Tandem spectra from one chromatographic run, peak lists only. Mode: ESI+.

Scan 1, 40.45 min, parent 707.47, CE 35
(595.45, 100)
(596.52, 18)

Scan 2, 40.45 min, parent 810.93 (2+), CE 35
(308.22, 5)
(665.85, 22)
(666.60, 22)
(671.65, 5)
(680.12, 96)
(681.10, 25)
(722.74, 27)
(723.50, 5)
(727.66, 11)
(736.36, 94)
(737.14, 100)
(738.09, 5)
(787.84, 15)
(788.65, 16)
(793.28, 14)
(794.37, 6)
(994.59, 7)
(995.63, 4)
(1065.59, 16)
(1066.62, 7)
(1164.61, 32)
(1165.57, 20)
(1166.61, 7)
(1221.62, 12)
(1222.60, 10)
(1223.62, 4)

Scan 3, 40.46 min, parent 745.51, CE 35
(308.15, 7)
(311.20, 7)
(317.32, 28)
(473.33, 8)
(485.33, 10)
(572.56, 12)
(573.62, 100)
(574.56, 6)
(599.54, 4)
(600.51, 9)
(602.54, 15)
(603.56, 12)
(608.25, 5)
(610.61, 6)
(629.95, 6)
(633.64, 5)
(656.65, 14)
(672.82, 9)
(681.65, 5)
(694.06, 10)
(709.08, 11)
(709.70, 13)
(727.39, 26)

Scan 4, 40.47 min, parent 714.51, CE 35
(573.42, 100)
(574.61, 31)
(600.75, 5)

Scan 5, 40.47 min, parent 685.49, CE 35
(317.42, 9)
(571.64, 15)
(572.51, 29)
(573.47, 100)
(574.66, 5)

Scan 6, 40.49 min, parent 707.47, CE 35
(317.26, 6)
(595.46, 100)
(596.61, 22)

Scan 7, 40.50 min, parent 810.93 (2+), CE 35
(665.97, 14)
(666.65, 8)
(680.14, 60)
(681.09, 12)
(722.38, 9)
(723.19, 10)
(727.89, 10)
(736.64, 100)
(737.61, 18)
(787.90, 9)
(788.56, 11)
(793.75, 6)
(994.45, 5)
(1065.44, 6)
(1066.49, 5)
(1164.59, 15)
(1165.66, 14)
(1221.61, 11)
(1222.62, 6)

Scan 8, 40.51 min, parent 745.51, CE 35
(317.26, 22)
(335.44, 10)
(375.76, 5)
(378.18, 5)
(415.08, 5)
(467.37, 8)
(573.40, 100)
(574.35, 5)
(602.70, 15)
(633.37, 4)
(634.72, 9)
(694.05, 17)
(695.08, 7)
(709.29, 12)
(712.37, 8)
(722.45, 5)
(726.35, 6)
(727.40, 29)

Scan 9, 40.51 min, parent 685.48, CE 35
(317.33, 14)
(571.39, 9)
(572.54, 46)
(573.49, 100)
(574.44, 8)

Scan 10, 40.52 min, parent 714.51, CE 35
(573.52, 100)
(574.49, 33)
(601.60, 5)

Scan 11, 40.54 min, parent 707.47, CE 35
(595.51, 100)
(596.62, 19)

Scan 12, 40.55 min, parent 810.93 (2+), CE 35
(666.08, 13)
(666.95, 5)
(680.13, 72)
(681.16, 11)
(722.40, 9)
(723.06, 12)
(736.65, 100)
(737.57, 18)
(788.07, 17)
(793.67, 6)
(994.47, 6)
(1065.45, 8)
(1066.46, 6)
(1164.58, 21)
(1165.59, 13)
(1221.65, 11)
(1222.60, 7)

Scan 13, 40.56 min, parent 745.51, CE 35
(317.35, 15)
(340.33, 5)
(352.63, 7)
(398.50, 4)
(415.34, 9)
(467.20, 5)
(573.54, 100)
(602.44, 10)
(607.38, 8)
(633.43, 5)
(694.06, 22)
(727.44, 25)
(731.77, 8)

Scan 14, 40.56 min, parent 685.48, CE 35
(317.32, 10)
(571.53, 6)
(572.56, 31)
(573.50, 100)
(574.51, 6)

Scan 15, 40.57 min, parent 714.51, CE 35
(573.45, 100)
(574.60, 34)
(601.55, 5)

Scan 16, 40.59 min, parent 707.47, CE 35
(317.43, 5)
(595.49, 100)
(596.57, 18)

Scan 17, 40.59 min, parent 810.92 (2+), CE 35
(666.14, 19)
(679.91, 35)
(680.52, 27)
(722.54, 19)
(723.54, 4)
(728.08, 5)
(736.64, 100)
(737.55, 19)
(788.10, 15)
(789.03, 5)
(793.04, 8)
(1065.54, 8)
(1066.60, 5)
(1164.55, 21)
(1165.64, 12)
(1166.67, 5)
(1221.62, 10)
(1222.57, 7)

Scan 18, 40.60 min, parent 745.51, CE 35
(278.43, 5)
(313.40, 10)
(317.18, 29)
(335.36, 13)
(393.08, 7)
(454.82, 14)
(556.42, 5)
(573.54, 100)
(574.61, 7)
(581.49, 5)
(600.51, 8)
(601.81, 9)
(602.61, 24)
(693.66, 10)
(715.18, 4)
(726.26, 4)
(727.50, 26)
(728.88, 9)

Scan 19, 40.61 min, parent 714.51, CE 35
(573.45, 100)
(574.44, 35)
(600.59, 5)
(601.51, 5)

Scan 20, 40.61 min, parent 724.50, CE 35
(595.48, 100)
(707.36, 17)

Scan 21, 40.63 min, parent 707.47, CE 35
(595.46, 100)
(596.50, 22)

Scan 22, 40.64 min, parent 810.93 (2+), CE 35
(666.14, 19)
(667.07, 4)
(680.12, 56)
(681.06, 12)
(722.66, 10)
(723.58, 6)
(736.66, 100)
(737.58, 17)
(787.86, 11)
(793.55, 6)
(994.51, 4)
(1065.51, 9)
(1066.48, 5)
(1164.56, 20)
(1165.59, 11)
(1166.59, 4)
(1221.70, 8)
(1222.68, 6)

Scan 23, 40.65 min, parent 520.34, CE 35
(184.08, 100)
(502.41, 44)
(503.45, 14)

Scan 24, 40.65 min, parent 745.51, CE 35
(308.16, 6)
(310.62, 6)
(317.39, 34)
(335.26, 11)
(405.47, 6)
(411.15, 5)
(467.24, 4)
(468.19, 10)
(471.55, 16)
(485.38, 9)
(546.63, 6)
(571.61, 9)
(572.82, 54)
(573.54, 100)
(574.32, 5)
(600.78, 6)
(602.61, 12)
(607.33, 9)
(609.64, 4)
(632.53, 9)
(633.68, 11)
(648.82, 4)
(694.18, 30)
(709.50, 5)
(727.23, 46)

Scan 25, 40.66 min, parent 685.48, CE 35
(317.30, 14)
(571.51, 11)
(572.55, 36)
(573.51, 100)

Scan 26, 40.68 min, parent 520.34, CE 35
(184.11, 100)
(185.12, 5)
(502.38, 47)
(503.42, 11)

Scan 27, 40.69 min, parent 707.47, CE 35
(595.47, 100)
(596.56, 23)

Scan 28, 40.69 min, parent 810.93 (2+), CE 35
(666.11, 19)
(680.10, 60)
(681.09, 10)
(722.64, 16)
(727.70, 9)
(736.66, 100)
(737.56, 20)
(788.17, 19)
(789.15, 5)
(793.48, 4)
(994.50, 5)
(1065.54, 8)
(1066.53, 5)
(1164.56, 19)
(1165.56, 9)
(1221.65, 9)
(1222.71, 5)

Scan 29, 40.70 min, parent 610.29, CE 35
(195.15, 16)
(236.29, 8)
(365.26, 13)
(366.34, 4)
(368.36, 12)
(396.37, 7)
(397.32, 100)
(398.38, 27)
(436.28, 12)
(448.30, 96)
(449.24, 29)
(450.30, 4)
(577.37, 24)
(578.47, 7)

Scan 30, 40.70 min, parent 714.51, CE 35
(573.50, 100)
(574.51, 30)
(601.59, 5)

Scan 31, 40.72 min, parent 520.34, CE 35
(184.06, 100)
(185.16, 4)
(502.40, 49)
(503.49, 10)

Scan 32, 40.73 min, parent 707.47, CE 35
(595.48, 100)
(596.64, 21)

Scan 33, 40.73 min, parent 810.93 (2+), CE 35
(666.09, 21)
(667.21, 4)
(680.12, 58)
(680.97, 16)
(722.42, 7)
(723.03, 10)
(727.68, 8)
(736.64, 100)
(737.60, 22)
(787.89, 13)
(788.69, 8)
(793.64, 6)
(994.50, 5)
(1065.47, 8)
(1066.57, 5)
(1164.60, 20)
(1165.60, 11)
(1221.55, 9)
(1222.63, 5)

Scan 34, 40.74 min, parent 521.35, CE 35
(184.12, 100)
(185.12, 6)
(502.43, 52)
(503.37, 14)

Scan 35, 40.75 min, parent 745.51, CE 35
(241.34, 4)
(306.34, 5)
(313.61, 6)
(317.31, 27)
(323.51, 6)
(447.52, 5)
(467.58, 8)
(468.34, 6)
(500.59, 4)
(539.55, 10)
(572.22, 8)
(573.56, 100)
(602.75, 12)
(607.48, 5)
(616.26, 11)
(646.32, 4)
(708.58, 6)
(709.25, 7)
(710.29, 5)
(727.54, 20)

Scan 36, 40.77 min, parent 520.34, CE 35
(184.12, 100)
(185.27, 4)
(502.42, 49)
(503.45, 12)

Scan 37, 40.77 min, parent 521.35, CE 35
(184.12, 100)
(185.13, 7)
(502.40, 53)
(503.37, 14)

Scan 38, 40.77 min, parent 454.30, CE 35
(313.32, 74)
(314.37, 6)
(393.23, 5)
(436.21, 100)
(437.24, 11)

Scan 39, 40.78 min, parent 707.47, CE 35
(595.47, 100)
(596.55, 19)

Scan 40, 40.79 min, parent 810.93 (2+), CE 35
(666.11, 19)
(680.15, 66)
(681.18, 7)
(722.65, 16)
(723.59, 6)
(728.24, 6)
(736.63, 100)
(737.49, 26)
(788.16, 19)
(789.04, 5)
(793.24, 9)
(1065.56, 7)
(1066.52, 6)
(1164.58, 20)
(1165.61, 9)
(1166.66, 4)
(1221.65, 9)
(1222.68, 6)

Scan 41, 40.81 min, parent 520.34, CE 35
(184.08, 100)
(502.45, 44)
(503.48, 11)

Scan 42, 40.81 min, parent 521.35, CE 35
(184.10, 100)
(185.19, 5)
(502.43, 47)
(503.38, 15)

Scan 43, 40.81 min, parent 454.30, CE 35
(313.33, 75)
(314.41, 9)
(393.19, 6)
(436.22, 100)
(437.28, 9)

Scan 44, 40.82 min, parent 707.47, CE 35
(595.53, 100)
(596.50, 20)

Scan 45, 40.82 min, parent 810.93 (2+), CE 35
(666.12, 14)
(667.23, 4)
(680.09, 64)
(681.02, 8)
(722.63, 14)
(736.65, 100)
(737.58, 19)
(787.82, 9)
(788.62, 13)
(793.28, 8)
(794.35, 5)
(994.44, 6)
(1065.57, 8)
(1066.67, 4)
(1164.57, 19)
(1165.55, 13)
(1166.66, 5)
(1221.61, 10)
(1222.70, 5)

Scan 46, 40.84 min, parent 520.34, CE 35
(184.12, 100)
(185.23, 6)
(502.42, 53)
(503.37, 12)

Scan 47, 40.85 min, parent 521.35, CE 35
(184.10, 100)
(185.09, 5)
(502.38, 49)
(503.38, 12)

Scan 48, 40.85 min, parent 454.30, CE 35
(313.39, 72)
(314.46, 14)
(393.23, 5)
(436.18, 100)
(437.29, 10)

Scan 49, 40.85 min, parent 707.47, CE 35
(317.33, 4)
(595.49, 100)
(596.57, 19)

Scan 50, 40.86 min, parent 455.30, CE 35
(313.39, 63)
(314.40, 16)
(436.18, 100)
(437.22, 23)

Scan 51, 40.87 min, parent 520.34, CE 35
(184.10, 100)
(185.19, 5)
(502.38, 47)
(503.45, 14)

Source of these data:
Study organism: Solanum melongena
Acquired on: LTQ-FT (Thermo Fisher Scientific)
Sample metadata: organism: Solanum melongena; tissue: flesh of fruit; cultivar: Senryounigou
Title: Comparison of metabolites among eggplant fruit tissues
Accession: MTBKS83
